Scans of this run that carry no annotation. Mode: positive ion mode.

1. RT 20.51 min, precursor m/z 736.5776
184.115 -> 100, 185.110 -> 28, 186.104 -> 10

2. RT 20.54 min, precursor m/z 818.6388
184.029 -> 100, 760.633 -> 56, 578.367 -> 19, 677.563 -> 14, 480.501 -> 4, 633.614 -> 3

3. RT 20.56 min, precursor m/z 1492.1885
944.713 -> 100, 943.753 -> 80, 760.618 -> 74, 761.657 -> 69, 732.686 -> 51, 731.736 -> 49, 943.030 -> 15, 731.048 -> 11, 775.755 -> 10, 774.714 -> 10

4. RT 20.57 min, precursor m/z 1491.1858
943.684 -> 100, 760.626 -> 83, 731.575 -> 62, 942.608 -> 10, 774.660 -> 10, 745.583 -> 3, 914.762 -> 2

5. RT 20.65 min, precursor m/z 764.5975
184.074 -> 100, 186.079 -> 48, 185.078 -> 44, 187.082 -> 11, 188.083 -> 2

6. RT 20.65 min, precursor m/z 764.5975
184.024 -> 100, 185.032 -> 48, 186.011 -> 46, 187.086 -> 9

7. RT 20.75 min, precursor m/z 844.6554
786.533 -> 100, 184.054 -> 26, 659.635 -> 13, 578.337 -> 6, 787.300 -> 5, 703.567 -> 3, 798.765 -> 3, 478.491 -> 3

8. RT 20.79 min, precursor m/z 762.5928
184.056 -> 100, 185.064 -> 27, 378.366 -> 16, 186.103 -> 8, 385.262 -> 7, 744.635 -> 4

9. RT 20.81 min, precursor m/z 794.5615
653.628 -> 100, 652.666 -> 20, 184.056 -> 17, 651.684 -> 8

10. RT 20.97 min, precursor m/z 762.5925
184.074 -> 100, 185.078 -> 22, 186.078 -> 8

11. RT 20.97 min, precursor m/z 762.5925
184.064 -> 100, 185.088 -> 24, 186.110 -> 7, 506.282 -> 5, 719.518 -> 4, 718.468 -> 3

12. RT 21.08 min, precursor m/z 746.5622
184.074 -> 100, 605.543 -> 44, 176.993 -> 39, 592.528 -> 12, 185.078 -> 11, 570.547 -> 10, 604.539 -> 5, 280.300 -> 4, 186.078 -> 3, 198.089 -> 3

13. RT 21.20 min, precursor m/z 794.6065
653.528 -> 100, 184.013 -> 100, 554.354 -> 11, 480.316 -> 3, 367.319 -> 2

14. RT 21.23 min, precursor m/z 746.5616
184.074 -> 100, 605.543 -> 73, 604.538 -> 14, 185.078 -> 11, 266.256 -> 10, 603.542 -> 6, 95.086 -> 5, 265.255 -> 5, 186.079 -> 4, 692.030 -> 4

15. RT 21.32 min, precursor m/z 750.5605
184.074 -> 100, 185.078 -> 23, 186.078 -> 10

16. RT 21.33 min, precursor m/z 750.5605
184.072 -> 100, 185.105 -> 25, 706.598 -> 18, 663.530 -> 15, 392.405 -> 14, 707.603 -> 12, 626.651 -> 11, 625.749 -> 7, 186.138 -> 6, 609.695 -> 4

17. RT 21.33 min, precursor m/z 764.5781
378.334 -> 100, 387.337 -> 48, 746.650 -> 19, 404.362 -> 17, 361.366 -> 5, 623.659 -> 3, 663.510 -> 3

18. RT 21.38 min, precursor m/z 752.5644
390.317 -> 100, 364.303 -> 72, 389.359 -> 44, 611.586 -> 35, 363.308 -> 31, 734.600 -> 25, 693.718 -> 3, 708.530 -> 3, 184.145 -> 2, 388.442 -> 2

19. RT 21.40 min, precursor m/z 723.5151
625.518 -> 100, 603.535 -> 93, 184.074 -> 79, 186.078 -> 58, 146.982 -> 55, 185.077 -> 37, 599.500 -> 35, 120.966 -> 24, 577.521 -> 24, 187.081 -> 20

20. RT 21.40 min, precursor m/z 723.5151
625.570 -> 100, 599.641 -> 41, 664.466 -> 34, 603.704 -> 14, 184.061 -> 11, 706.400 -> 10, 185.135 -> 8, 680.635 -> 7, 663.396 -> 6, 186.005 -> 4

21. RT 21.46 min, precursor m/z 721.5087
184.024 -> 100, 705.609 -> 77, 663.456 -> 62, 186.056 -> 54, 185.017 -> 43, 187.099 -> 22, 679.424 -> 19, 704.942 -> 15, 482.504 -> 11, 343.364 -> 5

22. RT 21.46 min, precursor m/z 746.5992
184.032 -> 100, 185.063 -> 23, 605.572 -> 19, 186.035 -> 8, 505.382 -> 4, 506.440 -> 3, 604.587 -> 3, 603.506 -> 2

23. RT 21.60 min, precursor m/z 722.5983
184.072 -> 100, 185.092 -> 29, 186.077 -> 11

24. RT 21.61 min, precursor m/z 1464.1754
720.614 -> 100, 744.641 -> 68, 758.652 -> 11, 734.712 -> 10, 927.754 -> 8, 903.763 -> 6, 1405.178 -> 5, 721.280 -> 2

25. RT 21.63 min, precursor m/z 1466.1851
720.654 -> 100, 746.701 -> 87, 721.662 -> 34, 745.721 -> 29, 722.683 -> 18, 760.688 -> 17, 734.664 -> 14, 744.709 -> 13, 929.791 -> 8, 1407.273 -> 7

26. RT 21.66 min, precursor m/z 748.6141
184.056 -> 100, 705.552 -> 61, 185.057 -> 24, 607.594 -> 8, 186.069 -> 6, 386.290 -> 4, 625.715 -> 4, 483.360 -> 3

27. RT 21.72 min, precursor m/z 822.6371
184.040 -> 100, 763.512 -> 83, 639.576 -> 18, 185.054 -> 10, 681.654 -> 7, 553.427 -> 5, 822.625 -> 5, 552.357 -> 2

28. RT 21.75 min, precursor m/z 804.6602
184.074 -> 100, 663.535 -> 34, 164.009 -> 29, 185.078 -> 20, 641.555 -> 18, 120.967 -> 18, 761.518 -> 16, 146.983 -> 15, 186.079 -> 13, 729.609 -> 6

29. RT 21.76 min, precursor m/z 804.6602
745.512 -> 100, 663.565 -> 100, 761.525 -> 94, 390.346 -> 42, 746.631 -> 39, 415.307 -> 27, 184.076 -> 26, 419.372 -> 24, 619.664 -> 20, 420.320 -> 18

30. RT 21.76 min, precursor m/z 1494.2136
747.665 -> 100, 746.664 -> 55, 748.659 -> 45, 761.694 -> 16, 762.713 -> 8, 930.715 -> 6, 760.666 -> 6, 1435.349 -> 6, 931.803 -> 5, 929.658 -> 3

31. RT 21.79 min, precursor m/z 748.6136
184.011 -> 100, 185.048 -> 26, 186.064 -> 11

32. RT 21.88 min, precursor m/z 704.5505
340.294 -> 100, 341.297 -> 59, 339.291 -> 48, 314.279 -> 13, 365.267 -> 12, 267.289 -> 11, 184.073 -> 10, 364.262 -> 10, 313.276 -> 9, 266.286 -> 8

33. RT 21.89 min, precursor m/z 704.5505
365.274 -> 100, 364.269 -> 66, 366.281 -> 60, 686.545 -> 41, 340.310 -> 34, 339.308 -> 23, 341.320 -> 21, 391.294 -> 14, 392.301 -> 10, 390.311 -> 8

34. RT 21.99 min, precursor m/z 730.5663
340.294 -> 100, 341.297 -> 76, 339.290 -> 62, 184.074 -> 24, 391.281 -> 16, 392.285 -> 11, 390.278 -> 9, 293.304 -> 8, 292.300 -> 6, 712.553 -> 5

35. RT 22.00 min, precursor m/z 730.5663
391.336 -> 100, 390.340 -> 66, 392.315 -> 65, 712.755 -> 31, 340.359 -> 28, 341.368 -> 18, 339.350 -> 15, 711.576 -> 3

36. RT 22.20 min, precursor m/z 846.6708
788.608 -> 100, 184.030 -> 44, 661.655 -> 30, 705.664 -> 9, 578.466 -> 6, 683.928 -> 3, 684.691 -> 3, 786.705 -> 3

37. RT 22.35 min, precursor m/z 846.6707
705.681 -> 100, 788.658 -> 83, 661.719 -> 78, 786.261 -> 3, 787.022 -> 3, 660.789 -> 2

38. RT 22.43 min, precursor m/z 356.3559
338.410 -> 100, 339.328 -> 44, 314.392 -> 11, 312.326 -> 10, 106.116 -> 8, 320.238 -> 8, 249.186 -> 8, 212.135 -> 5, 313.374 -> 4, 335.025 -> 4

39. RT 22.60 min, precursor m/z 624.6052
548.664 -> 100, 566.485 -> 56, 547.982 -> 28, 606.493 -> 17, 338.378 -> 15, 340.422 -> 12, 337.226 -> 11, 530.713 -> 11, 552.726 -> 10, 385.385 -> 8

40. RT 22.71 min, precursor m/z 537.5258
281.266 -> 100, 297.345 -> 25, 225.186 -> 25, 263.316 -> 21, 155.140 -> 15, 520.202 -> 12, 519.466 -> 12, 99.136 -> 11, 113.120 -> 9, 282.269 -> 7

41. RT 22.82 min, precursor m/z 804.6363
804.637 -> 100, 184.074 -> 77, 185.078 -> 14, 186.078 -> 3, 164.009 -> 2, 125.000 -> 2

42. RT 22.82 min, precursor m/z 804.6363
184.046 -> 100, 760.601 -> 25, 761.618 -> 23, 185.037 -> 19, 746.582 -> 6, 186.052 -> 5, 662.650 -> 4, 624.676 -> 4, 392.414 -> 4, 680.702 -> 3

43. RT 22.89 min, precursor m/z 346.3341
272.335 -> 100, 135.153 -> 26, 271.308 -> 17, 121.078 -> 15, 149.130 -> 12, 81.031 -> 11, 95.098 -> 10, 158.196 -> 7, 111.081 -> 7, 109.142 -> 6

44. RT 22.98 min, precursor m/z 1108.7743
1090.880 -> 100, 604.679 -> 17, 928.795 -> 13, 1090.134 -> 11, 946.406 -> 9, 820.723 -> 7, 1060.755 -> 6, 1026.394 -> 6, 405.481 -> 5, 544.439 -> 4

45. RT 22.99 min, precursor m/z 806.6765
392.323 -> 100, 415.348 -> 60, 421.382 -> 22, 788.675 -> 21, 420.368 -> 15, 422.444 -> 13, 665.700 -> 8, 418.414 -> 7, 386.314 -> 7, 387.325 -> 6

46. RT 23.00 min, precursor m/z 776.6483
184.074 -> 100, 185.078 -> 21, 733.517 -> 13, 186.078 -> 7, 164.009 -> 6, 635.540 -> 4, 120.967 -> 2

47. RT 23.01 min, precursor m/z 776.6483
733.534 -> 100, 184.039 -> 97, 185.020 -> 20, 635.577 -> 12, 414.290 -> 7, 653.703 -> 6, 186.082 -> 5, 483.181 -> 4, 465.314 -> 2

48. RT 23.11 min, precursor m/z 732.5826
365.289 -> 100, 364.299 -> 81, 366.290 -> 57, 714.585 -> 42, 368.367 -> 40, 369.355 -> 31, 367.366 -> 24, 393.358 -> 14, 394.325 -> 10, 392.312 -> 7

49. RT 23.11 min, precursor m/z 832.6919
184.074 -> 100, 774.544 -> 51, 415.326 -> 25, 186.078 -> 12, 572.401 -> 8, 608.984 -> 8, 185.078 -> 7, 570.195 -> 7, 207.143 -> 7, 699.167 -> 7

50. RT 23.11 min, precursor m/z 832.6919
774.668 -> 100, 418.348 -> 69, 691.712 -> 56, 731.751 -> 50, 730.993 -> 33, 415.489 -> 22, 523.466 -> 21, 773.606 -> 19, 814.663 -> 15, 184.059 -> 12

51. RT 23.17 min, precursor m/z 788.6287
730.985 -> 100, 730.260 -> 23, 184.050 -> 13, 392.358 -> 4, 589.599 -> 3, 728.973 -> 3

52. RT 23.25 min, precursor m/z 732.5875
591.682 -> 100, 393.381 -> 24, 392.371 -> 16, 394.378 -> 14, 714.698 -> 9, 591.017 -> 7, 340.386 -> 6, 365.360 -> 5, 339.383 -> 5, 341.349 -> 4

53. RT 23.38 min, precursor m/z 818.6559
184.004 -> 100, 185.002 -> 17, 186.079 -> 3

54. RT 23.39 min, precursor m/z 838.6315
146.983 -> 100, 655.560 -> 57, 654.610 -> 55, 633.585 -> 42, 778.603 -> 26, 779.558 -> 24, 653.607 -> 17, 838.633 -> 10, 652.603 -> 5, 777.600 -> 4

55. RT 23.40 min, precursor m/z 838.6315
779.838 -> 100, 778.878 -> 87, 655.651 -> 16, 777.917 -> 13, 654.757 -> 3

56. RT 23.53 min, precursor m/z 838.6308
146.982 -> 100, 655.564 -> 56, 633.584 -> 41, 654.610 -> 20, 779.558 -> 17, 778.601 -> 9, 184.074 -> 7, 838.635 -> 6, 653.606 -> 6, 467.255 -> 3

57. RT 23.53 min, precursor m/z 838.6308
779.911 -> 100, 778.782 -> 16, 655.693 -> 12, 777.905 -> 2

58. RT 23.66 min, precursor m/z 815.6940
184.044 -> 100, 184.992 -> 19, 797.728 -> 15, 796.735 -> 14, 186.018 -> 7

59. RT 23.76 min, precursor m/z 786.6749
768.672 -> 100, 184.052 -> 29, 645.686 -> 17, 606.742 -> 12, 605.749 -> 5, 786.686 -> 5, 624.735 -> 4, 727.637 -> 3, 604.903 -> 3, 645.026 -> 2

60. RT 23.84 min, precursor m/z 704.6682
392.296 -> 100, 686.636 -> 58, 184.081 -> 49, 563.645 -> 33, 313.217 -> 30, 364.328 -> 19, 644.590 -> 16, 646.724 -> 16, 366.362 -> 13, 617.713 -> 10

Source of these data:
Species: Homo sapiens
MS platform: LTQ Orbitrap Velos
Preparation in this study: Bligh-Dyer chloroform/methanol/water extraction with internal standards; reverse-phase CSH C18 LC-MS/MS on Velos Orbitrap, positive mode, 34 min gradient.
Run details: strain: HEK293T; material: cells; time: 48 h
Dataset: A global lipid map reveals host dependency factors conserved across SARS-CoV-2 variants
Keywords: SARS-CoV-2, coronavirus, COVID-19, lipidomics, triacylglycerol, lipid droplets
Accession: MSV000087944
